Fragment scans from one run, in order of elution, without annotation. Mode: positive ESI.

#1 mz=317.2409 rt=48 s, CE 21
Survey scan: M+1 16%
102.1278 (100), 299.1603 (26), 55.0283 (24), 67.9585 (23)

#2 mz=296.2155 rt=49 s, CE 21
296.2156 (100), 207.1853 (36), 125.1071 (29), 90.9767 (14), 146.9616 (6), 291.9094 (6), 200.1321 (5), 141.0874 (5)

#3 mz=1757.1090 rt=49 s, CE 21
203.0850 (100), 438.2130 (26), 1068.3148 (24), 1432.2450 (24), 866.2806 (24), 482.1659 (22), 661.4044 (20)

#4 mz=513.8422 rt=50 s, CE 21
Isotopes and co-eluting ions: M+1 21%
203.0854 (100), 115.8903 (19), 66.0103 (19), 469.7586 (18), 497.0528 (18), 301.9338 (18), 54.9681 (17), 141.1044 (17)

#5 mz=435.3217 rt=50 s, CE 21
80.0498 (100), 88.9555 (83), 256.0848 (81), 52.0211 (71), 62.9112 (71)

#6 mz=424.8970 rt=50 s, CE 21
203.0859 (100), 158.9641 (33), 424.8964 (19), 59.0078 (15), 154.9774 (14), 87.8707 (14), 182.8770 (12)

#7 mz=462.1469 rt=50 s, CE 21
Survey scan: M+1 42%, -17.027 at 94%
203.0853 (100), 273.8364 (15), 394.8806 (13), 67.9128 (13), 250.1676 (12)

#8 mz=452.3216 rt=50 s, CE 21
86.0966 (100), 311.2777 (92), 63.0775 (85), 87.9004 (83), 109.9016 (82), 168.0742 (81), 148.8138 (80), 50.0516 (78), 230.1868 (68)

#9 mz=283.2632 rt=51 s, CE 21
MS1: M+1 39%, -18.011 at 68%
283.2627 (100), 61.2979 (40), 143.2316 (39), 89.0599 (37), 57.3904 (36), 196.7553 (36), 73.5052 (35)

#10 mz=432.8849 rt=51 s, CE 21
203.0853 (100), 432.8845 (31), 98.9843 (29), 90.0257 (14), 210.9504 (14), 85.9721 (13), 56.9743 (13), 70.0738 (13)

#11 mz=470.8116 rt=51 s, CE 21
203.0851 (100), 440.2359 (18), 313.1637 (17), 79.0490 (16), 418.7590 (16)

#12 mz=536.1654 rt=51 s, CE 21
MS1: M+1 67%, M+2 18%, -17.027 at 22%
536.1649 (100), 299.0607 (46), 415.0343 (45), 379.1159 (39), 79.9484 (34), 162.1129 (34), 395.3756 (33), 106.9844 (33), 82.0567 (30)

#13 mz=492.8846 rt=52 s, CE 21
102.1277 (100), 203.0856 (47), 158.9642 (24), 263.8109 (10), 75.8719 (10), 58.0245 (9), 420.4201 (9), 75.9602 (8)

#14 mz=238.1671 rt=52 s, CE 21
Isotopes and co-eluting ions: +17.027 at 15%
238.1669 (100), 203.0860 (32), 132.0889 (22), 131.0854 (12), 71.0436 (7), 223.1437 (6), 215.8123 (5), 190.8141 (5)

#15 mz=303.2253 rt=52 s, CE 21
102.1278 (100), 68.9294 (39), 287.8686 (35), 217.9886 (34), 165.8452 (33)

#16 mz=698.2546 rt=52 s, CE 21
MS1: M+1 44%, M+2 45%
698.2531 (100), 239.0947 (39), 225.0428 (35), 221.0842 (34), 295.1042 (31), 518.3558 (18), 398.4376 (15), 364.1181 (15), 82.9516 (15), 427.1034 (14), 186.2177 (14), 202.9486 (14)

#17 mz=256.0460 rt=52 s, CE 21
256.0459 (100), 194.0094 (73), 203.0856 (42), 107.8889 (10), 202.0664 (9), 206.2163 (8)

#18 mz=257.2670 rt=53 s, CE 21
257.2667 (100), 172.0841 (8), 72.0876 (8), 72.1050 (7), 205.0992 (7), 100.0043 (6)

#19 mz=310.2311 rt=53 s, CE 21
310.2305 (100), 207.1856 (55), 125.1071 (35), 125.9159 (22), 57.9574 (20), 99.1097 (20), 102.0271 (19), 120.9528 (19), 110.0137 (18)

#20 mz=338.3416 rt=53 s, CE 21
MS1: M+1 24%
338.3418 (100), 203.0855 (90), 194.8152 (13), 163.8493 (11), 110.0649 (11), 120.0318 (11)

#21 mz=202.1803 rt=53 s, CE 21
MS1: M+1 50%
184.1700 (100), 202.1802 (93), 170.1545 (29), 89.0779 (16)

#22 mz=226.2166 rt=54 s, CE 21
226.2166 (100), 203.0857 (57), 154.1592 (27), 90.9769 (11), 74.0134 (10), 54.0603 (10)

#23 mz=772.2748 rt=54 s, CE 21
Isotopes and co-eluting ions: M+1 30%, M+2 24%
203.0852 (100), 136.0742 (17), 408.9440 (17), 232.8679 (16), 417.2818 (16), 218.7961 (16), 209.9629 (15), 239.0972 (15), 492.3740 (14), 280.9887 (14)

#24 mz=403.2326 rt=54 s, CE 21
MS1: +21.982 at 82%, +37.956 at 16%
203.0851 (100), 71.0825 (23), 253.0790 (22), 399.9559 (22)

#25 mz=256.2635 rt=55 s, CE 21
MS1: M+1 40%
256.2635 (100), 194.0090 (11), 90.9766 (1), 66.9600 (1), 88.0762 (1), 227.0875 (1), 59.8954 (1), 142.9702 (1), 51.0751 (1), 56.0108 (1)

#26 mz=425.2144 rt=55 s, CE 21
425.2149 (100), 158.9643 (35), 145.1353 (16), 246.7182 (16), 162.9276 (16), 78.0108 (15), 309.2092 (15), 374.0709 (14)

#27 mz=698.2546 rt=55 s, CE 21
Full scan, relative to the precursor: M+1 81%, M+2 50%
280.0642 (100), 173.9700 (87), 352.8818 (83), 327.0612 (82), 80.0209 (78), 216.0058 (78), 157.1350 (76), 167.7972 (74)

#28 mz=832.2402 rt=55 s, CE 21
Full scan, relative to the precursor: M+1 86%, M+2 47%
832.2401 (100), 355.0698 (52), 203.0854 (25), 299.0616 (14), 221.0842 (10), 239.0949 (9), 415.0365 (8), 429.0899 (7), 359.0290 (6), 285.0090 (6), 281.0505 (6), 149.0449 (5), 503.1112 (4), 328.3935 (4)

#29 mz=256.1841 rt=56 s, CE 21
256.1841 (100), 194.0096 (11), 111.1110 (2), 88.0758 (1), 102.0313 (1)

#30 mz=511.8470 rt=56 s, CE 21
203.0856 (100), 65.0579 (13), 165.8367 (12), 443.2439 (12), 74.0969 (12), 188.8855 (10)

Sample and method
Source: Homo sapiens; human cytomegalovirus
Mass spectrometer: Thermo Orbitrap Exploris 240
Preparation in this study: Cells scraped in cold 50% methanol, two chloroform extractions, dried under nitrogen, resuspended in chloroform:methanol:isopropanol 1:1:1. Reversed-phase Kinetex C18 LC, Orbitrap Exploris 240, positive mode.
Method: positive mode, reversed phase C18
Strain: primary human foreskin fibroblasts (HFF)
Treatment: HCMV infection with vehicle (water)
Time: 72 hours post infection
Material: cultured primary fibroblast cells
Project: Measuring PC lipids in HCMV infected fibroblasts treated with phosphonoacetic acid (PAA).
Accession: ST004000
